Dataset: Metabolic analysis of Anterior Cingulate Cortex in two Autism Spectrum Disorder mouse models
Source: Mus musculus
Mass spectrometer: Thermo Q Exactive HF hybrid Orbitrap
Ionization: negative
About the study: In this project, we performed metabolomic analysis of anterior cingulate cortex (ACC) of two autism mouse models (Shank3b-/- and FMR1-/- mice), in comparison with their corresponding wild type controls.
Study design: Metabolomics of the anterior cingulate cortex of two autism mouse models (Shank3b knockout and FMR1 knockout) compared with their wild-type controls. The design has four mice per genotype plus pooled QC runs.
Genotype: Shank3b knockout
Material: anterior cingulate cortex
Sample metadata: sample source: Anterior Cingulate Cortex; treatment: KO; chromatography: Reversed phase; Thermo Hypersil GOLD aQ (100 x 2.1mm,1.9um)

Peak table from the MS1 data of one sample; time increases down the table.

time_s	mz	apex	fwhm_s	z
47	234.9084	1.3e5	5	-
51	269.2493	1.5e5	31	-
53	235.9125	2.0e5	2	-
53	234.9150	1.2e5	2	-
55	236.0427	2.1e5	2	-
55	235.0446	1.2e5	3	-
56	234.9117	1.6e5	12	-
56	235.0388	1.5e5	3	-
57	234.9903	1.3e5	10	-
58	235.9085	2.8e5	15	-
58	223.0831	1.2e5	34	-
59	203.0237	1.4e5	28	-
59	330.6056	1.1e5	4	2
60	236.0411	2.7e5	7	-
60	235.0428	1.6e5	5	-
60	287.9951	2.3e5	34	-
60	201.0260	9.4e5	27	-
60	143.0718	1.9e5	34	-
60	282.2528	1.1e5	29	-
61	235.9057	2.3e5	3	-
61	234.9084	1.3e5	4	-
61	235.0379	1.1e5	2	-
62	161.9361	2.0e5	34	-
62	376.9799	2.5e5	3	-
62	118.9247	2.2e5	32	-
62	114.9345	3.6e5	14	-
62	227.2024	2.8e5	35	1
62	118.9273	2.1e5	15	-
62	162.9315	1.7e5	30	-
62	240.8714	1.7e5	4	-
62	234.8728	1.4e5	2	-
62	432.1269	1.2e5	3	-
62	237.8718	1.2e5	2	-
62	238.8707	1.2e5	2	-
63	117.9292	9.5e5	12	-
63	238.9133	8.5e5	3	-
63	159.9397	5.9e5	33	-
63	279.2337	3.6e5	666	1
63	316.8910	3.3e5	2	1
63	237.9170	1.9e5	3	-
63	286.0577	1.9e5	4	-
63	239.9133	1.8e5	3	-
63	240.9093	1.4e5	2	-
63	216.8543	7.1e5	3	-
63	215.0105	6.1e5	807	-
63	240.0520	5.8e5	5	1
63	281.2493	5.0e5	697	-
63	512.8466	3.5e5	3	1
63	511.8485	3.3e5	3	-
63	195.9062	2.8e5	3	-
63	110.0252	2.5e5	5	-
63	217.8543	1.7e5	4	-
63	376.1008	1.7e5	3	-
63	284.0419	1.4e5	4	-
63	417.8900	1.4e5	3	-
63	328.4322	1.2e5	3	-
64	455.9290	6.9e5	4	-
64	404.1323	5.9e5	4	1
64	438.9152	5.6e5	4	1
64	289.0685	4.5e5	4	-
64	271.0578	4.0e5	4	-
64	424.9207	3.4e5	4	-
64	454.9308	3.1e5	4	-
64	419.9891	3.1e5	3	-
64	367.4486	2.7e5	3	-
64	419.0248	2.3e5	4	-
64	241.0836	2.2e5	2	-
64	390.1163	2.0e5	4	-
64	390.9827	1.9e5	3	-
64	236.0371	1.8e5	4	-
64	420.9930	1.6e5	3	-
64	456.9265	1.5e5	3	-
64	182.0463	1.2e5	2	-
65	396.9041	1.3e6	5	-
65	308.9788	8.5e5	4	-
65	735.9054	8.1e5	4	1
65	631.0584	7.8e5	4	1
65	425.9182	7.5e5	4	-
65	678.9871	7.0e5	4	-
65	734.9070	5.4e5	3	-
65	497.0668	5.3e5	5	1
65	205.0358	5.1e5	4	-
65	325.0661	5.0e5	5	-
65	320.9789	4.5e5	5	-
65	700.0000	3.4e5	3	1
65	183.9965	3.4e5	5	-
65	226.0363	3.3e5	3	-
65	643.0818	3.0e5	3	-
65	699.0015	2.9e5	3	-
65	607.1759	2.6e5	2	-
65	359.0041	2.4e5	7	-
65	323.8860	2.4e5	6	-
65	124.0408	2.2e5	29	-
65	630.0620	2.0e5	3	-
65	225.0082	2.0e5	2	-
65	304.8773	1.8e5	4	-
65	708.9966	1.6e5	3	-
65	305.8750	1.6e5	6	-
65	322.8877	1.6e5	4	-
65	416.8920	1.5e5	3	-
65	237.0080	1.5e5	2	-
65	321.9229	1.3e5	2	-
65	422.0884	1.2e5	3	-
65	765.9155	1.2e5	3	-
65	376.9461	1.1e5	3	-
65	586.9371	1.1e6	4	-
65	184.9552	1.1e6	4	-
65	217.0167	9.6e5	4	-
65	247.9375	9.6e5	4	-
65	525.0200	9.0e5	5	-
65	587.9354	9.0e5	4	-
65	202.9501	8.9e5	4	-
65	290.9458	7.6e5	4	-
65	362.8810	6.9e5	4	-
65	365.8738	6.8e5	4	1
65	211.0018	6.7e5	9	-
65	380.0161	6.7e5	5	-
65	588.9333	6.3e5	4	-
65	551.0315	6.1e5	4	-
65	552.0302	5.4e5	4	1
65	328.9433	4.5e5	3	-
65	645.0739	4.4e5	5	1
65	579.0283	4.2e5	4	-
65	495.8854	4.1e5	4	-
65	643.8553	3.4e5	3	-
65	196.9764	3.4e5	4	-
65	329.9406	3.3e5	4	-
65	644.8526	3.2e5	3	-
65	353.0057	3.1e5	4	-
65	494.8885	3.0e5	4	-
65	204.9456	2.9e5	4	-
65	250.9329	2.7e5	4	-
65	116.9496	2.7e5	4	-
65	234.9399	2.3e5	4	-
65	107.9266	2.3e5	4	-
65	159.9581	2.1e5	4	-
65	160.9394	2.0e5	4	-
65	330.9386	1.9e5	3	-
65	613.0477	1.8e5	3	-
65	642.8567	1.8e5	3	-
65	279.9378	1.8e5	3	-
65	423.8999	1.7e5	3	-
65	424.8981	1.7e5	3	-
65	106.9289	1.6e5	4	-
65	567.0675	1.6e5	4	-
65	132.9446	1.3e5	4	-
66	436.9572	7.7e5	4	-
66	439.9656	6.9e5	4	-
66	332.0071	4.9e5	4	-
66	440.9638	4.1e5	4	-
66	331.0094	3.9e5	4	-
66	169.9095	2.8e5	3	-
66	338.8844	2.0e5	5	-
66	656.6571	1.2e5	4	-
67	161.0068	1.2e6	4	-
67	261.0733	1.2e6	5	-
67	249.9535	9.4e5	4	-
67	289.9824	9.2e5	4	-
67	373.0564	5.8e5	4	-
67	506.9704	5.0e5	3	-
67	257.0786	4.7e5	5	-
67	318.9746	4.5e5	4	-
67	218.0158	4.3e5	4	-
67	248.9562	4.1e5	4	-
67	328.9293	3.9e5	5	-
67	521.9840	3.1e5	4	-
67	247.0578	3.0e5	4	-
67	578.9029	3.0e5	4	-
67	271.9725	2.8e5	4	-
67	336.0169	2.6e5	4	-
67	184.9864	1.9e5	4	-
68	272.0009	8.8e5	4	-
68	328.9183	8.1e5	4	-
68	207.0150	7.1e5	4	-
68	311.0024	5.7e5	4	-
68	599.0196	3.7e5	4	-
68	304.0617	3.6e5	5	-
68	473.0828	3.4e5	4	-
68	179.8845	3.3e5	4	-
68	210.9925	3.2e5	5	-
68	332.0218	2.1e5	5	-
68	462.0677	1.7e5	4	-
69	213.9090	1.1e6	3	-
69	285.9278	9.6e5	3	-
69	199.0017	8.3e5	8	-
69	175.0383	7.8e5	6	-
69	241.0602	7.6e5	4	-
69	426.9142	6.4e5	4	-
69	262.9850	4.2e5	3	-
69	173.2418	3.7e5	4	-
69	368.0255	2.8e5	8	-
70	364.9455	9.9e5	3	-
70	140.9772	7.9e5	3	-
70	112.0409	7.8e5	6	-
70	617.1102	7.6e5	3	-
70	171.0071	6.7e5	3	-
70	275.1258	6.5e5	3	-
70	241.0126	6.2e5	9	-
70	258.0389	5.7e5	3	-
70	498.9391	5.2e5	3	-
70	247.9719	3.8e5	3	-
70	256.0448	2.8e5	4	-
70	196.0233	2.6e5	3	-
70	302.2923	2.6e5	9	-
71	343.0768	1.1e6	3	-
71	309.0478	1.1e6	3	-
71	341.9442	1.1e6	4	-
71	295.0320	1.0e6	3	-
71	493.8826	9.3e5	3	-
71	228.0496	8.0e5	4	-
71	209.0309	8.0e5	5	-
71	277.0335	6.4e5	4	-
71	463.0379	5.4e5	4	-
71	133.0278	5.4e5	4	-
71	363.9828	5.0e5	5	-
71	439.9226	4.2e5	4	-
71	222.0156	3.5e5	7	-
71	117.0198	3.3e5	7	-
71	145.0984	3.2e5	4	-
71	390.0367	3.1e5	9	-
72	170.9028	1.3e6	4	-
72	184.0023	1.1e6	7	-
72	195.0515	1.0e6	4	-
72	395.8744	9.5e5	4	-
72	219.9790	9.3e5	6	-
72	331.0561	8.5e5	4	-
72	289.9458	8.5e5	4	-
72	357.9185	8.0e5	4	-
72	611.1467	7.9e5	4	-
72	160.0621	7.7e5	4	-
72	504.9156	7.7e5	4	-
72	428.9766	6.9e5	4	-
72	156.9258	6.8e5	3	-
72	422.9426	6.6e5	4	-
72	319.9356	6.3e5	4	-
72	298.0247	6.1e5	4	-
72	305.0696	5.6e5	5	-
72	398.9867	4.5e5	3	-
72	101.0248	4.3e5	6	-
72	406.9686	3.8e5	4	-
72	290.8624	3.5e5	4	-
72	191.9856	3.5e5	6	-
72	466.9600	3.1e5	7	-
72	225.0624	1.2e6	5	-
72	241.9611	1.0e6	4	-
72	315.0255	9.4e5	4	-
72	108.9024	8.8e5	3	-
72	302.9835	8.8e5	4	-
72	422.9129	8.1e5	4	-
72	316.9833	7.0e5	4	-
72	531.9532	6.8e5	3	-
72	105.0198	6.8e5	4	-
72	125.0053	4.7e5	4	-
72	132.9469	4.6e5	7	-
72	301.0097	4.5e5	4	-
72	113.0361	3.7e5	4	-
72	388.9582	3.7e5	6	-
72	574.9641	3.1e5	5	-
72	220.9302	2.8e5	4	-
72	223.9950	2.4e5	4	-
73	445.0546	1.3e6	4	-
73	199.9377	1.2e6	4	-
73	218.9952	1.2e6	4	-
73	125.0073	8.9e5	4	-
73	124.9919	8.9e5	3	-
73	569.9087	7.6e5	4	-
73	116.9730	7.0e5	5	-
73	346.9734	6.6e5	4	-
73	205.0181	6.1e5	4	-
73	314.0980	5.9e5	4	-
73	449.9500	5.9e5	4	-
73	433.1148	5.4e5	3	-
73	161.9946	5.3e5	4	-
73	220.9923	5.2e5	3	-
73	300.0822	5.1e5	3	-
73	106.9813	3.3e5	4	-
73	427.9929	3.2e5	3	-
73	268.1048	2.5e5	3	-
74	272.0870	1.2e6	4	-
74	251.0326	1.0e6	4	-
74	265.0211	9.3e5	5	-
74	325.1264	9.2e5	2	-
74	280.9956	7.5e5	5	-
74	267.0068	7.2e5	5	-
74	288.0614	5.0e5	4	-
74	352.0536	4.7e5	4	-
74	284.0995	4.4e5	2	-
74	471.0046	4.2e5	3	-
74	338.0381	1.8e5	3	-
75	286.1030	1.1e6	4	-
75	162.9577	1.0e6	4	-
75	265.0485	9.7e5	4	-
75	224.9581	7.7e5	4	-
75	174.0890	7.1e5	5	-
75	281.0226	7.1e5	4	-
75	148.9807	7.0e5	4	-
75	302.0769	6.4e5	3	-
75	296.0163	5.0e5	3	-
75	325.0432	5.0e5	5	-
75	258.0604	4.0e5	3	-
75	256.0923	3.6e5	6	-
75	274.0344	3.5e5	3	-
75	311.9905	3.3e5	3	-
75	270.1079	3.1e5	4	-
75	390.1031	2.1e5	4	-
75	205.9638	8.6e5	5	-
75	294.0297	8.6e5	6	-
75	131.0832	8.3e5	6	-
75	186.0180	5.3e5	7	-
75	158.0077	4.6e5	4	-
75	213.0501	3.8e5	5	-
75	309.0692	3.6e5	5	-
75	431.9762	3.3e5	3	-
75	344.9172	3.1e5	3	-
75	453.0313	3.1e5	3	-
75	204.9658	2.8e5	3	-
75	288.0144	2.7e5	4	-
75	341.0171	2.4e5	3	-
75	328.9432	2.4e5	3	-
75	286.0821	2.3e5	3	-
75	290.0889	2.2e5	3	-
75	223.9826	1.6e5	3	-
75	279.0168	1.5e5	4	-
76	200.0337	1.3e6	7	-
76	186.0391	1.2e6	6	-
76	181.0724	1.1e6	6	-
76	216.0287	1.1e6	5	-
76	230.0445	8.6e5	5	-
76	366.9826	7.4e5	3	-
76	253.0314	7.3e5	5	-
76	351.0087	6.5e5	3	-
76	448.9864	6.1e5	3	-
76	202.0129	5.7e5	5	-
76	464.9601	5.5e5	3	-
76	303.9885	5.2e5	5	-
76	423.0201	4.9e5	4	-
76	172.9864	4.2e5	4	-
76	401.9658	4.1e5	4	-
76	298.9327	3.6e5	5	-
76	407.0464	3.4e5	3	-
76	167.0445	2.9e5	4	-
76	229.0253	2.7e5	10	-
76	139.9852	2.3e5	3	-
77	170.0441	1.0e6	9	-
77	151.0618	4.7e5	5	-
77	141.0102	2.0e5	12	-
78	255.1083	8.6e5	5	-
78	271.0823	5.0e5	6	-
78	188.0214	4.9e5	3	-
78	509.0799	4.9e5	3	-
78	203.9952	4.6e5	3	-
78	337.0547	3.4e5	4	-
78	266.0767	3.3e5	3	-
78	113.0249	3.0e5	9	-
78	315.0728	2.5e5	5	-
78	157.0373	2.2e5	3	-
79	294.0695	1.3e6	5	-
79	605.1925	1.2e6	3	-
79	561.0725	1.2e6	5	-
79	198.0502	1.2e6	5	-
79	534.1436	1.1e6	3	-
79	250.0218	9.8e5	5	-
79	632.1212	9.8e5	3	-
79	225.1001	9.5e5	7	-
79	214.0243	9.4e5	5	-
79	265.9958	9.2e5	5	-
79	307.1147	8.6e5	4	-
79	470.1127	8.1e5	3	-
79	287.0773	7.9e5	3	-
79	257.0877	7.6e5	3	-
79	446.0854	7.2e5	3	1
79	291.0072	7.1e5	4	-
79	462.0590	7.0e5	3	-
79	675.0243	6.8e5	5	-
79	411.1027	6.8e5	3	-
79	310.1266	6.8e5	3	-
79	257.0668	6.6e5	4	-
79	467.1402	5.9e5	3	-
79	265.1037	5.9e5	3	-
79	427.0765	5.6e5	4	-
79	273.0617	5.6e5	4	-
79	746.0737	5.3e5	3	-
79	483.1144	5.1e5	3	-
79	312.0614	5.0e5	3	-
79	419.0477	4.6e5	3	-
79	376.0724	3.8e5	6	-
79	247.0638	3.7e5	3	-
79	447.1214	3.5e5	3	-
79	280.1045	3.4e5	7	-
79	224.0660	3.0e5	3	-
79	199.0455	2.4e5	4	-
79	741.0538	2.3e5	4	-
79	204.9796	2.3e5	7	-
79	131.0598	2.2e5	3	-
79	385.9556	2.1e5	4	-
79	563.0703	2.1e5	3	-
79	149.0461	2.1e5	6	-
79	344.9791	1.5e5	4	-
79	295.0346	1.3e6	3	-
79	566.0917	1.2e6	3	-
